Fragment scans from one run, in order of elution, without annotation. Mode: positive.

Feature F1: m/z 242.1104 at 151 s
strong (>30%): 242.1108 145.0522
medium (5-30%): 167.0636 230.9260 158.0660 195.9094 184.1331 176.8948 233.0786 195.0345 174.0749 152.0559 220.1031 232.9414 146.9176 168.0669 146.0483 126.1055 226.9064 207.0573 189.0776
weak (<5%): 127.0072

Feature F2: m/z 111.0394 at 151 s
strong (>30%): 79.0174 88.0234 74.9775 100.0324 109.0387 97.0286 91.0268
medium (5-30%): 99.0106 91.9453 75.0442

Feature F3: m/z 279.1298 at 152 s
strong (>30%): 279.1260 204.0828
medium (5-30%): 226.0963 182.0689 189.0772 230.9269 167.0664 176.0721 269.9152
weak (<5%): 160.0560 223.9382 197.0719 221.9270 193.9487 201.9067 237.0700 260.0520 270.9154 233.1727 233.8972 235.1005 263.0781

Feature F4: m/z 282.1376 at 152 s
strong (>30%): 282.1405 193.9455 211.9565 195.9545 271.9106
medium (5-30%): 270.9217 269.9246 258.9281 240.9194 248.0582 234.9309 263.9130 230.9339 254.9197 224.8867 250.9380 182.0657 216.8880 202.9482 232.9306 222.9250 244.9311

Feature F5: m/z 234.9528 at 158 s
strong (>30%): 234.9533
medium (5-30%): 198.9331 225.1422 203.9352 215.9379 219.0631 188.9292 199.9240 175.1583 218.9132
weak (<5%): 198.9859

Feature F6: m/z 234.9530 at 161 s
strong (>30%): 234.9521 198.9320
medium (5-30%): 216.9399 180.9329 219.0571 233.0741 209.9543 189.0453 217.0706 199.9281
weak (<5%): 207.0566

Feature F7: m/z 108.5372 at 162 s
strong (>30%): 98.5102 87.0067 90.9460
weak (<5%): 99.5294

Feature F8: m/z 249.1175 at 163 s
strong (>30%): 249.1160
medium (5-30%): 239.9375 227.1003 205.0883 203.9103 195.9237 231.0099 232.9251 159.0818 228.1083 158.0648 182.9344 194.9051 212.9182 188.0732 220.9146 202.9511 214.9229 207.0572 189.0443 222.9253 161.0585

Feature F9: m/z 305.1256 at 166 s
strong (>30%): 282.1219
medium (5-30%): 233.0706 277.0941 251.0812 305.1299 298.0625 284.1188 303.1129 258.9380 181.0473 189.0452 190.0428 297.9026 207.0500 259.0872
weak (<5%): 295.1481 283.0819 255.0735 205.9843 191.0831 157.0359 290.9051

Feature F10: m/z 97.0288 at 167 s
strong (>30%): 78.9974

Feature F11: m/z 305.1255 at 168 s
strong (>30%): 282.1200
medium (5-30%): 277.0988 233.0712 251.0738 189.0433 276.9495 145.0185 295.1350 266.8549 213.0350 305.1211 195.9425 224.9094 255.1195 256.0831 278.9432 258.0807 303.1021 225.0606 231.0551 279.0032
weak (<5%): 278.1000

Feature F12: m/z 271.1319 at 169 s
strong (>30%): 271.1331 234.9537 252.9621
medium (5-30%): 216.9417 230.9242 242.9028 254.9574 227.1045 199.9279 209.9521 235.9524 201.0471 254.9084 125.0226 152.0583 205.9385 212.9225 176.9089 198.9477 215.8864 260.9178 251.9198

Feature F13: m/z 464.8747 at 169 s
strong (>30%): 428.8503 314.8614 446.8578 464.8713 368.8845 411.8317 374.8189 392.8365 463.2498
medium (5-30%): 332.8661 296.8494 413.1505 447.0809 394.1617 263.0675 157.1362 463.2087 313.8325 410.8517 410.2016 420.0905 462.7502

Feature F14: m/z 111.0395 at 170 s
strong (>30%): 109.0308 79.0185 87.0057 96.0085 78.0024 97.0258

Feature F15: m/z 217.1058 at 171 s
strong (>30%): 217.1057
medium (5-30%): 156.9578 182.9307 173.9281 158.9650 200.9555 174.9686
weak (<5%): 198.9637 209.0877

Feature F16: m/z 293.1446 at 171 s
strong (>30%): 293.1440
medium (5-30%): 271.1297
weak (<5%): 251.0791 233.0709 249.1187 277.0949 174.0734 227.1053 183.0777 89.0603 133.0838 207.0556 189.0428 240.1135 218.1038 196.0851 272.1343 205.0907 259.0862 145.0181 278.0960 177.1107

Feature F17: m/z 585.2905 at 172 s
strong (>30%): 585.2891
weak (<5%): 522.2905 441.7318 577.8145 583.2775 532.7858 516.8257 242.9310 360.3702 436.8049 556.2708 284.8526 475.5323 448.0440 583.3322 223.9322 226.1191 379.3768 511.4471 524.2602 382.4048 551.7551

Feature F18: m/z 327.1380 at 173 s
strong (>30%): 304.1350
medium (5-30%): 189.0479 233.0681 251.0789 308.9036 277.1014 248.9982 265.0209 289.0731 290.9034 171.0380 278.9231 287.0626 299.9086 188.9667 207.0183 250.9391 254.8721 300.1113 286.9302 305.1374 112.0591

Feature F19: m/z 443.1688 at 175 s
strong (>30%): 443.1669
medium (5-30%): 411.8400 312.8435 284.8703 408.1604 290.8175 422.1985 132.0988 234.0930 400.1869 407.3218 441.1857 332.8524 388.8101 271.9208 404.8477 263.9925 409.3204 284.0967 359.3516 286.1929 415.8469

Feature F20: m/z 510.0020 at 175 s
strong (>30%): 507.4962 498.4930 508.5005 507.9967 498.9957 462.0085
medium (5-30%): 507.2449 207.1337 342.9150 459.3289 95.0079 502.7190 422.0020 431.7773 303.9654 430.2310 211.0820 453.9940 441.4785 201.1239 393.3422 367.0163

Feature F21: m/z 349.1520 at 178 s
strong (>30%): 326.1478 229.1449
medium (5-30%): 189.0411 277.0959 207.0512 321.1267 251.0794 233.0720 225.0639 230.1449 234.0704 303.1151 166.1016 296.9948 269.9138 303.1801 295.1020 338.9077 203.9128 293.8701 278.0960 307.1629

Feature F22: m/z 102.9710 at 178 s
strong (>30%): 84.9598 88.0234
medium (5-30%): 97.0295 102.9693 89.0278 99.0222

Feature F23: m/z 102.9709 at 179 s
strong (>30%): 84.9614 88.0246
medium (5-30%): 102.9693 97.0067 97.0306 100.1042

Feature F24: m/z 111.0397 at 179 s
strong (>30%): 97.0296 96.0083 100.0345 87.0032 99.0132

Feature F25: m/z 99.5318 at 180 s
strong (>30%): 88.0228 97.0293
medium (5-30%): 87.0045 79.0181 98.0310 80.9932

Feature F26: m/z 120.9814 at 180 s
strong (>30%): 84.9600 102.9691 120.9810
medium (5-30%): 79.0170 88.0221 85.9635
weak (<5%): 102.0113 103.9660 86.9454 84.9086

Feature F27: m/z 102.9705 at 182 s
strong (>30%): 84.9599
medium (5-30%): 102.9708 94.9912

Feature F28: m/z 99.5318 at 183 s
strong (>30%): 97.0288 88.0231
medium (5-30%): 87.0086 79.0175 79.0294

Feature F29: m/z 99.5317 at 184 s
strong (>30%): 88.0234 79.0187 97.0273
medium (5-30%): 80.9962 97.0064 77.9994 90.0053

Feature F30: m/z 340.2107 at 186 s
strong (>30%): 89.0604 133.0860 177.1123
medium (5-30%): 221.1370 327.2043 124.0811 195.1257 155.0990 310.9965 123.1214 212.1333 270.8844 243.1542 221.2612 265.1362 125.0848 168.1516 178.1107 310.9146 146.0928 299.1927 258.9035

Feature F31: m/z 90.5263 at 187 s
strong (>30%): 88.0251 79.5201

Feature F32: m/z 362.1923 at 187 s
strong (>30%): 362.1900
medium (5-30%): 177.1127 134.0881 117.0867 349.3889 133.0907 275.1486 262.9156 338.9030 314.8762 336.9128 339.0483 353.0412 339.8876 288.0859 359.8719 212.9202 350.1072 249.1657 294.8434 320.1256 314.9130

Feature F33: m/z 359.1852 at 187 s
strong (>30%): 359.1869 328.0936
medium (5-30%): 148.0369 346.8883 227.9097 167.0916 202.1109 254.9108 239.9306 338.0410 357.2251 341.2451 89.0604 331.2099 348.9106 295.1068 280.8859 280.3365 229.0698 252.0344 338.9129 308.0056

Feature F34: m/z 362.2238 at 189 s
strong (>30%): 133.0860 89.0601 177.1124
medium (5-30%): 283.1778 134.0898 199.1262 221.1401 155.0996 124.0799 107.0744
weak (<5%): 164.1028 309.1938 243.1539 178.1193 102.0699 327.2018 219.1246 111.0719 90.0620 239.1512 186.1165 223.1521

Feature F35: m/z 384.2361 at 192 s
strong (>30%): 133.0860 89.0601 177.1123
medium (5-30%): 221.1393 199.1247 155.0995 283.1766 164.1027 239.1499 102.0687 134.0882 107.0705 327.2029
weak (<5%): 90.0629 178.1148 146.0932 131.0706 117.0906 243.1553 175.0978 195.1169 87.0447

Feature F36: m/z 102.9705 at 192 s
strong (>30%): 84.9603 102.9698
medium (5-30%): 94.9899 97.0287 79.0190

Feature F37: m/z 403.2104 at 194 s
strong (>30%): 133.0863 89.0599 177.1132
medium (5-30%): 403.2123 221.1386 155.1002 195.1234 283.1742 102.0685 199.1244 131.0692
weak (<5%): 395.2337 249.0624 87.0444 327.1973 309.1936 387.8545 386.8902 107.0720 243.1526 142.0966 299.0235

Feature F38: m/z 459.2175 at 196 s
strong (>30%): 436.2138 436.7160
medium (5-30%): 233.0694 251.0800 277.0983 425.2204 437.2204 207.0535 414.2019 425.7258 189.0439 392.1909
weak (<5%): 437.7211 414.6971 428.2281 303.1117 392.6813 321.1223 370.6782 409.1717 181.0363 234.0740

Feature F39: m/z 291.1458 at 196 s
strong (>30%): 291.1458
medium (5-30%): 233.0703 207.0547 251.0781 277.0976 196.0858 240.1124 218.0944 183.0817 152.0574 227.1020 244.9215 189.0473 230.9372 181.0486
weak (<5%): 262.1272 259.0161 270.0305 197.0851 211.1355 265.0886 276.9235

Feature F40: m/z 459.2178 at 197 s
strong (>30%): 436.2174 436.7195
medium (5-30%): 450.2469 177.1118 425.7305 451.2330 277.0980 414.2036 450.7484 133.0852 195.0578 390.3532 375.2096 414.7021 247.0857 438.8294 120.0432 163.0533 380.2002 264.8940 287.1473 207.0497

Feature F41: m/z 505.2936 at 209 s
strong (>30%): 133.0867 277.8860 177.1126 166.0890 498.4807 89.0597 338.8799 498.1457 254.1385 210.1149 404.2766 480.8052 134.1017 393.3561 442.4800
medium (5-30%): 174.0743 353.8751 255.1446 503.5939 293.1312 474.1591 441.8239

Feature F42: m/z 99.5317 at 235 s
strong (>30%): 79.0197 91.0080
medium (5-30%): 79.8737

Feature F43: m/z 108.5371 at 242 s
strong (>30%): 88.0231 89.9620 90.9478
medium (5-30%): 99.0120 78.1083

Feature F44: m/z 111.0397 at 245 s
strong (>30%): 88.0228 97.0269
medium (5-30%): 90.9433 99.1238

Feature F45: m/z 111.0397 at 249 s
strong (>30%): 88.0226
medium (5-30%): 97.0291 79.0181 100.0314 91.0266 87.0030 99.0122 111.0380 96.0091
weak (<5%): 99.8525

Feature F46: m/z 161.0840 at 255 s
strong (>30%): 84.9589 134.9652 141.9880 102.9688 97.9689 143.9964
medium (5-30%): 121.0038 113.9659 141.0631 126.9672 103.0458

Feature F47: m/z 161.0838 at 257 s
strong (>30%): 144.0003 125.9854 126.0539 144.9933 102.9681 84.9616

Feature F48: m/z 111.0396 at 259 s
strong (>30%): 79.0159 97.0318 99.0155 88.0225 80.0180 91.0246
medium (5-30%): 105.0136

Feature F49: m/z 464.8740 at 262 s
strong (>30%): 446.8540 369.8799 392.8296 410.8464 374.8107 428.8485 314.8518 368.8790 350.8773 232.1766 299.9059 435.5028 412.8488 341.3849 387.8594 430.8491 215.1250 434.7812 357.2096 388.9067 433.8325 333.3739

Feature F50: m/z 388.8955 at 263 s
strong (>30%): 388.8963 370.8801 386.8916 368.8795 316.8495 387.2722 350.8754 292.9032 334.8603 332.8568
medium (5-30%): 364.8656 293.8609 386.2874 197.0946 299.8629 314.8663 357.1982 387.1121 258.8842 263.8802 336.9001 315.8567

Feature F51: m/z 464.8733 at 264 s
strong (>30%): 350.8750 446.8592 428.8398 464.8722 374.8173 296.8399 430.9838 447.8554 275.8567 340.8936 360.8653 182.0692 445.4206 368.8764 406.3676 103.0778 349.8889 392.8408 415.1622 397.1769 453.3480 352.8627

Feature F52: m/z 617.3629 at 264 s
strong (>30%): 617.3608
medium (5-30%): 546.3041 103.0735 464.8742 428.2204 591.0782 147.1001 191.1895 541.4226 107.0724 615.3538 371.2509 391.7303 503.7667 569.7613 577.9965 233.0681 481.6574 562.9832 181.0717 253.9163 495.4435

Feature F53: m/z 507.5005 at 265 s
strong (>30%): 505.3337 507.5042 498.4920
medium (5-30%): 471.3520 386.3003 463.2567 256.9643 480.5602 489.4776 217.9154 317.8489 383.8406 301.9093 499.0013 460.3283 453.7817 465.8147 369.8695 500.7486 225.0035 229.9247 261.0669

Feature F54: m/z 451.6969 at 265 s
strong (>30%): 440.1886 440.6895 431.1856 441.1927
medium (5-30%): 232.9968 431.6866 311.0287 293.0219 186.9931 367.0146 251.0053 306.9954 214.9930 217.1608 189.0090 275.0087 175.1496 391.0215 408.3341 170.9923 158.9947
weak (<5%): 349.0035

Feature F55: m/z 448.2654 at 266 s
strong (>30%): 448.2642 440.1921 431.1829
medium (5-30%): 311.0308 349.0073 440.6913 445.7555 253.9172 317.2107 295.8446 168.0730 432.8812 445.1728 165.1144 319.9312 272.9204 262.9202 189.0090 299.8276 202.1169 367.0205 152.9878

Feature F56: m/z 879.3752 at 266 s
strong (>30%): 861.3548 875.5482 862.3517 652.0233 721.7347 876.5751 643.3171 274.8987 194.0818 703.3360 491.2607 598.2731 856.4216 233.0581 137.0592 675.3809 269.1962 289.1867 479.1220 472.3605 871.5889 799.1630

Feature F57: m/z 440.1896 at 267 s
strong (>30%): 440.1845 347.8323 103.0780 227.0125 393.2250 402.3108
medium (5-30%): 217.1608 385.8358 189.1678 303.1909 378.9771 432.9810 436.2458 232.9991 349.8998 338.7932 398.8642 369.2405 410.1981 186.9913 214.9859 430.8216

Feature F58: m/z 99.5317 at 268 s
strong (>30%): 88.0229 97.0283
medium (5-30%): 79.0178 91.0287 89.0254 90.9496 97.9937
weak (<5%): 97.0532 97.8755

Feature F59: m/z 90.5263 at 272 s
strong (>30%): 88.0244 79.0177

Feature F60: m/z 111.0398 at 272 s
strong (>30%): 97.0298 96.0084 88.0234 109.0403
medium (5-30%): 99.0405 82.0186

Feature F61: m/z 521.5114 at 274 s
strong (>30%): 507.4963 498.4913
medium (5-30%): 507.9930 516.4977 510.0070 519.3363 519.7915 498.9922 480.4934 311.8833 489.8287 372.0167 474.3001 492.8716 422.1758 451.4949 345.0513 495.7793 514.9644 518.8058 507.6050 471.8126

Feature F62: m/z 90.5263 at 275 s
strong (>30%): 88.0243 79.0180
medium (5-30%): 90.5264 78.9672
weak (<5%): 79.5690

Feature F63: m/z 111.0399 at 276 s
strong (>30%): 88.0235 97.0295
medium (5-30%): 94.0275 99.0123

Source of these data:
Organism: Homo sapiens
Instrument: maXis
Preparation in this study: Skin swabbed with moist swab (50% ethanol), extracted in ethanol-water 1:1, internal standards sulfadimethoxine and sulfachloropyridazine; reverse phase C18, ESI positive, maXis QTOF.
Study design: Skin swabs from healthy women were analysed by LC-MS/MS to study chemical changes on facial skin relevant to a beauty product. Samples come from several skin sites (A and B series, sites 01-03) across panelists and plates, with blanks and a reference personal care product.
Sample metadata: material: facial skin swab; method: C18 reverse phase, ESI positive, maXis; clinical group: healthy; extract: ethanol-water 1:1
Data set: Shiseido skin samples
